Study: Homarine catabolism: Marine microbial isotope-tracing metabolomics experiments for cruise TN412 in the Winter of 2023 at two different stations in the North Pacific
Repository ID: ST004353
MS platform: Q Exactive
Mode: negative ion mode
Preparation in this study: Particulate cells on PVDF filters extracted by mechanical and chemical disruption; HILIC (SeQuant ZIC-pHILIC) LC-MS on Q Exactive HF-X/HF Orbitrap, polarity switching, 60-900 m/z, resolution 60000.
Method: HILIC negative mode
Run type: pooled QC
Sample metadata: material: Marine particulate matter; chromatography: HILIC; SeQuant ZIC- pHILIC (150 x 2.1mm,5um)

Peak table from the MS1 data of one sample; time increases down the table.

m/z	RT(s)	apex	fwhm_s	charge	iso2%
203.057	614	5.0e4	12	-	-
137.071	614	4.8e4	9	-	-
226.074	614	4.7e4	11	-	-
96.911	614	4.5e4	8	-	-
163.062	615	5.2e5	10	1	-
134.035	615	5.2e5	15	1	-
133.051	615	5.0e5	5	-	-
81.045	615	4.9e5	24	-	-
150.066	615	4.7e5	9	1	-
157.051	615	4.6e5	9	-	-
66.009	615	4.4e5	23	-	-
147.067	615	3.7e5	9	1	-
124.051	615	3.2e5	35	-	-
175.062	615	2.9e5	31	1	-
162.067	615	2.9e5	21	-	-
144.056	615	2.6e5	8	-	-
138.066	615	2.5e5	9	-	-
96.056	615	2.5e5	14	-	-
146.072	615	2.3e5	30	-	-
121.040	615	2.2e5	18	-	-
108.019	615	2.2e5	35	-	-
173.083	615	2.1e5	10	-	-
134.071	615	2.1e5	6	-	-
198.078	615	2.0e5	31	-	-
187.062	615	1.8e5	8	-	-
119.024	615	1.8e5	8	-	-
202.073	615	1.5e5	9	-	-
125.035	615	1.5e5	9	-	-
190.073	615	1.5e5	7	-	-
161.046	615	1.5e5	31	-	-
161.083	615	1.4e5	9	-	-
133.059	615	1.4e5	10	-	-
156.056	615	1.3e5	8	-	-
184.062	615	1.3e5	30	-	-
135.055	615	1.3e5	9	-	-
201.078	615	1.2e5	6	-	-
137.035	615	1.2e5	35	-	-
84.019	615	1.2e5	10	-	-
185.083	615	1.2e5	22	-	-
117.020	615	1.1e5	13	-	-
110.043	615	1.1e5	10	-	-
158.046	615	1.0e5	13	-	-
174.067	615	1.0e5	15	-	-
140.046	615	9.7e4	9	-	-
164.082	615	9.6e4	5	-	-
96.008	615	9.5e4	15	-	-
138.030	615	9.5e4	15	-	-
162.078	615	9.5e4	21	-	-
158.072	615	9.3e4	19	-	-
122.071	615	9.1e4	6	-	-
98.035	615	8.3e4	15	-	-
113.035	615	8.3e4	22	-	-
151.062	615	8.3e4	26	-	-
191.093	615	7.7e4	14	-	-
137.046	615	7.4e4	6	-	-
150.030	615	7.3e4	8	-	-
143.035	615	7.1e4	12	-	-
178.062	615	7.1e4	8	-	-
94.040	615	6.7e4	24	-	-
193.073	615	6.7e4	20	-	-
95.060	615	6.3e4	9	-	-
149.083	615	6.2e4	6	-	-
119.035	615	6.1e4	11	-	-
159.031	615	6.1e4	14	-	-
154.061	615	5.8e4	47	-	-
93.045	615	5.5e4	9	-	-
110.024	615	5.5e4	13	-	-
224.094	615	5.0e4	6	-	-
182.047	615	4.9e4	9	-	-
180.077	615	4.8e4	28	-	-
172.070	615	4.6e4	19	-	-
216.780	616	9.4e4	12	-	-
176.082	616	6.7e4	13	-	-
132.019	616	5.6e4	15	-	-
214.783	616	1.4e5	10	-	-
71.013	616	5.4e4	45	-	-
255.100	616	5.1e4	24	-	-
61.003	618	1.1e5	6	-	-
215.033	618	5.3e4	14	-	-
150.950	619	1.2e5	17	-	-
152.947	619	7.1e4	14	-	-
174.828	619	6.4e4	20	-	-
148.062	619	5.7e4	20	-	-
188.094	619	5.5e4	24	-	-
210.938	619	4.9e4	15	-	-
187.097	620	1.4e5	10	-	-
61.036	620	7.5e4	42	-	-
72.008	620	4.6e4	35	-	-
61.017	621	2.1e5	5	-	-
195.811	621	1.6e5	10	-	-
170.833	623	2.3e5	23	-	-
244.083	623	1.4e5	12	-	-
172.830	623	1.3e5	22	-	-
138.874	623	1.2e5	16	-	-
164.835	623	6.9e4	6	-	-
208.941	623	6.7e4	17	-	-
61.027	623	6.2e4	29	-	-
105.045	624	4.8e5	4	-	-
134.894	624	3.4e5	25	-	-
168.836	624	1.6e5	27	-	-
136.891	624	1.1e5	34	-	-
140.872	624	4.9e4	10	-	-
151.039	624	4.6e4	38	-	-
213.089	625	1.2e5	45	-	-
135.894	625	5.7e4	22	-	-
121.059	625	5.1e4	19	-	-
242.105	625	4.4e4	60	-	-
136.877	626	1.2e5	12	-	-
155.036	626	7.3e4	34	-	-
243.100	626	7.1e4	8	-	-
151.051	626	6.3e4	12	-	-
172.051	626	6.1e4	58	-	-
226.907	626	4.7e4	19	-	-
197.083	626	4.4e4	19	-	-
241.085	626	4.4e4	21	-	-
74.961	626	4.3e4	10	-	-
228.904	627	5.6e4	17	-	-
182.930	627	4.4e4	30	-	-
149.054	628	4.5e4	25	-	-
158.035	628	4.3e4	8	-	-
129.892	629	4.0e5	6	-	-
115.029	629	9.1e4	20	-	-
107.037	629	6.0e4	9	-	-
158.055	629	5.2e4	24	-	-
147.056	629	4.3e4	9	-	-
227.105	629	4.7e4	7	-	-
255.100	629	4.6e4	8	-	-
214.937	629	4.5e4	7	-	-
172.841	630	1.4e5	14	-	-
168.884	630	4.7e4	12	-	-
92.927	631	4.1e5	14	-	-
61.001	633	2.6e5	21	-	-
174.839	633	1.9e5	17	1	-
156.041	633	4.8e4	24	-	-
114.919	634	1.6e5	8	-	-
208.843	634	1.5e5	19	1	-
170.913	634	1.5e5	40	-	-
227.810	634	7.2e4	13	-	-
187.883	634	5.5e4	30	-	-
188.847	634	4.9e4	20	-	-
186.882	635	2.0e5	21	-	-
214.859	635	1.2e5	21	-	-
134.864	635	5.7e4	29	-	-
164.839	635	5.3e4	16	-	-
312.909	635	4.4e4	10	-	-
100.003	635	4.3e4	38	-	-
222.815	636	2.2e5	16	1	-
284.768	636	7.6e4	13	-	-
224.812	637	4.0e5	17	1	83
206.846	637	2.6e5	16	1	-
212.862	637	8.5e4	22	-	-
282.771	637	6.6e4	19	-	-
210.840	637	6.1e4	14	-	-
230.804	637	4.6e4	11	-	-
216.856	638	9.3e4	22	-	-
237.089	638	7.1e4	25	-	-
205.849	638	6.0e4	12	-	-
286.765	638	5.4e4	10	-	-
186.850	638	5.2e4	7	-	-
320.732	638	5.0e4	17	-	-
197.808	639	4.6e5	4	-	-
195.811	639	3.4e5	5	-	-
176.836	639	1.3e5	16	-	-
172.910	639	5.2e4	40	-	-
103.029	639	4.3e4	6	-	-
228.806	640	1.5e5	18	1	-
61.005	640	4.7e4	8	-	-
204.848	641	1.6e5	17	-	-
190.877	641	9.9e4	28	-	-
126.903	641	5.4e4	17	-	-
189.880	641	5.2e4	31	-	-
318.735	641	4.5e4	8	-	-
188.879	642	2.1e5	25	-	-
158.908	642	6.8e4	43	-	-
94.924	644	4.6e5	40	-	-
156.911	644	1.1e5	37	-	-
208.934	644	9.0e4	33	-	-
132.867	644	7.9e4	34	-	-
93.960	644	7.5e4	44	-	-
133.886	644	4.7e5	40	-	-
92.959	645	4.7e5	25	-	-
168.916	645	1.3e5	48	-	-
136.880	645	6.7e4	29	-	-
227.105	645	5.0e4	12	-	-
196.064	646	9.4e4	27	-	-
239.105	646	7.6e4	6	-	-
146.054	646	6.4e4	33	-	-
107.043	647	5.0e5	17	-	-
122.035	647	4.6e5	17	-	-
107.024	647	3.0e5	17	-	-
172.062	647	1.8e5	46	-	-
125.035	647	1.8e5	13	-	-
161.083	647	1.7e5	17	-	-
184.062	647	1.2e5	10	-	-
172.028	647	1.2e5	18	-	-
165.078	647	1.1e5	6	-	-
183.067	647	1.1e5	5	-	-
107.037	647	9.8e4	18	-	-
142.040	647	9.6e4	9	-	-
164.046	647	9.5e4	9	-	-
169.051	647	9.3e4	10	-	-
188.057	647	9.2e4	5	-	-
94.004	647	8.6e4	8	-	-
176.057	647	6.8e4	12	-	-
119.035	647	6.5e4	15	-	-
199.062	647	5.9e4	24	-	-
158.035	647	5.6e4	24	-	-
156.041	647	5.3e4	12	-	-
119.048	647	5.0e4	48	-	-
72.992	647	4.9e4	13	-	-
164.057	647	4.9e4	7	-	-
76.003	647	4.9e4	6	-	-
98.024	648	2.2e5	17	-	-
69.008	648	1.8e5	30	-	-
111.019	648	1.4e5	19	-	-
80.024	648	9.0e4	14	-	-
195.044	648	7.0e4	12	-	-
186.043	648	5.8e4	29	-	-
207.088	648	4.9e4	15	-	-
119.043	648	4.2e4	18	-	-
92.959	649	4.6e5	11	-	-
246.057	650	2.3e5	49	-	-
214.081	650	6.3e4	20	-	-
159.067	651	4.6e5	15	-	-
90.009	651	4.5e5	16	-	-
93.008	651	4.2e5	10	-	-
110.035	651	3.4e5	15	-	-
116.024	651	2.8e5	16	-	-
89.013	651	2.2e5	16	-	-
160.062	651	1.4e5	11	-	-
108.056	651	9.8e4	5	-	-
147.030	651	8.2e4	8	-	-
229.084	651	7.4e4	17	-	-
159.030	651	6.0e4	12	-	-
255.100	651	5.1e4	20	-	-
170.047	651	4.7e4	17	-	-
122.071	651	4.5e4	9	-	-
185.046	651	4.5e4	12	-	-
116.001	651	4.3e4	12	-	-
131.061	651	4.2e4	11	-	-
92.927	653	5.1e5	16	-	-
217.048	653	1.4e5	16	-	-
289.070	653	1.0e5	12	-	-
61.115	653	9.3e4	10	-	-
185.949	653	4.4e4	21	-	-
248.053	654	1.1e5	44	-	-
219.045	654	5.4e4	15	-	-
183.951	655	4.9e4	22	-	-
154.017	659	1.2e5	14	-	-
61.017	659	8.3e4	8	-	-
131.001	659	4.3e4	33	-	-
92.959	660	4.0e5	4	-	-
96.921	660	7.8e4	49	-	-
92.959	663	4.2e5	13	-	-
167.020	663	1.6e5	10	-	-
94.924	664	3.6e5	6	-	-
191.056	667	6.7e4	8	-	-
136.880	667	5.7e4	7	-	-
111.926	668	1.8e5	27	-	-
135.029	668	1.2e5	9	-	-
245.043	669	1.7e5	9	-	-
126.903	670	5.9e4	21	-	-
87.008	671	1.3e5	45	-	-
167.078	673	1.0e5	10	-	-
112.985	673	7.4e4	35	-	-
106.922	674	4.7e4	14	-	-
74.939	675	2.4e5	16	-	-
89.969	675	1.6e5	14	-	-
61.001	675	7.8e4	6	-	-
462.990	675	4.8e4	16	-	-
356.983	675	4.8e4	8	-	-
303.980	675	4.5e4	10	-	-
197.973	676	1.3e5	13	-	-
87.971	678	2.7e5	13	-	-
140.975	678	2.5e5	15	-	-
142.972	678	2.4e5	14	-	-
195.976	678	2.3e5	12	-	-
193.979	678	1.8e5	13	-	-
144.969	678	9.0e4	12	-	-
125.945	678	7.4e4	10	-	-
123.948	678	6.9e4	8	-	-
301.983	678	5.4e4	16	-	-
328.485	678	4.4e4	18	-	-
184.007	679	2.4e5	36	-	-
117.018	679	1.2e5	19	-	-
92.959	680	4.0e5	8	-	-
94.924	681	3.6e5	15	-	-
146.866	682	2.2e5	40	-	-
144.869	682	2.1e5	44	-	-
126.903	682	9.0e4	10	-	-
148.863	682	7.6e4	37	-	-
206.846	683	3.2e5	4	-	-
188.879	683	2.9e5	4	-	-
222.815	683	2.6e5	6	-	-
186.882	683	2.3e5	4	-	-
168.916	683	2.0e5	6	-	-
204.849	683	1.7e5	4	-	-
190.877	683	1.6e5	4	-	-
214.859	683	1.5e5	4	-	-
159.905	683	1.3e5	6	-	-
212.862	683	1.1e5	4	-	-
187.883	683	6.8e4	4	-	-
169.917	683	5.8e4	4	-	-
170.913	684	2.2e5	5	-	-
89.023	684	1.0e5	39	-	-
216.856	684	8.0e4	6	-	-
88.003	684	7.3e4	16	-	-
172.910	684	7.1e4	4	-	-
162.842	684	4.6e4	4	-	-
80.964	685	2.7e5	5	-	-
129.018	685	1.9e5	4	-	-
152.947	685	1.3e5	6	-	-
162.838	685	8.2e4	6	-	-
210.938	685	7.6e4	4	-	-
132.867	685	5.9e4	4	-	-
151.951	685	5.7e4	7	-	-
115.003	686	4.3e5	8	1	-
170.833	686	4.1e5	6	-	-
168.836	686	2.7e5	6	-	-
172.830	686	2.2e5	6	-	-
150.950	686	2.1e5	6	-	-
98.024	686	1.3e5	37	-	-
208.941	686	9.4e4	4	-	-
174.828	686	9.0e4	6	-	-
197.808	686	8.0e4	4	-	-
195.811	686	5.3e4	4	-	-
105.045	688	3.0e5	11	-	-
94.040	688	4.4e4	13	-	-
81.045	689	2.3e5	8	-	-
85.028	689	1.0e5	13	-	-
66.009	690	2.4e5	27	-	-
111.055	690	1.3e5	8	-	-
310.898	690	7.2e4	8	-	-
140.965	690	6.3e4	7	-	-
160.062	690	6.1e4	14	-	-
164.082	690	5.0e4	19	-	-
243.100	690	4.8e4	20	-	-
92.024	691	4.2e5	26	-	-
68.013	691	3.4e5	20	-	-
82.040	691	3.3e5	19	-	-
123.055	691	2.1e5	20	-	-
95.024	691	1.7e5	20	-	-
108.019	691	1.5e5	26	-	-
97.040	691	1.0e5	20	-	-
96.056	691	9.9e4	30	-	-
94.029	691	6.1e4	21	-	-
98.035	691	5.2e4	24	-	-
76.990	691	4.7e5	10	-	-
75.993	691	3.8e5	14	-	-
311.398	691	7.2e4	9	-	-
300.924	691	5.0e4	14	-	-
115.039	693	6.8e4	27	-	-
61.004	693	4.9e4	22	-	-
61.002	693	2.5e5	6	-	-
256.424	694	4.9e4	13	-	-
96.969	695	5.0e5	12	-	-
120.056	695	4.4e5	17	-	-
131.035	695	4.3e5	18	-	-
76.990	695	4.3e5	5	-	-
105.045	695	3.6e5	6	-	-
118.040	695	3.1e5	16	-	-
82.029	695	2.4e5	19	-	-
121.040	695	1.4e5	18	-	-
86.024	695	1.4e5	32	-	-
177.078	695	1.2e5	22	-	-
146.072	695	1.1e5	31	-	-
67.029	695	8.4e4	49	-	-
119.060	695	7.8e4	10	-	-
108.056	695	7.6e4	29	-	-
174.067	695	7.1e4	7	-	-
185.083	695	6.1e4	17	-	-
121.051	696	4.7e5	19	-	-
148.051	696	3.8e5	24	-	-
163.062	696	3.2e5	21	-	-
150.067	696	2.3e5	20	-	-
162.067	696	1.6e5	18	-	-
138.066	696	1.4e5	23	-	-
189.078	696	1.4e5	7	-	-
111.055	696	1.4e5	12	-	-
202.073	696	1.3e5	7	-	-
160.051	696	1.1e5	20	-	-
134.071	696	8.8e4	27	-	-
256.947	696	7.9e4	76	-	-
110.043	696	7.6e4	6	-	-
135.067	696	7.4e4	10	-	-
183.067	696	6.9e4	21	-	-
151.062	696	6.8e4	9	-	-
228.089	696	6.0e4	12	-	-
188.057	696	5.8e4	12	-	-
158.046	696	5.5e4	23	-	-
204.089	696	5.1e4	10	-	-
147.056	696	4.5e4	7	-	-
230.105	696	4.5e4	8	-	-
239.105	696	4.3e4	13	-	-
88.039	697	9.8e4	8	-	-
170.996	697	4.4e4	34	-	-
194.905	699	5.4e4	17	-	-
174.940	699	4.6e4	33	-	-
166.054	700	2.4e5	184	-	-
95.975	700	2.2e5	15	-	-
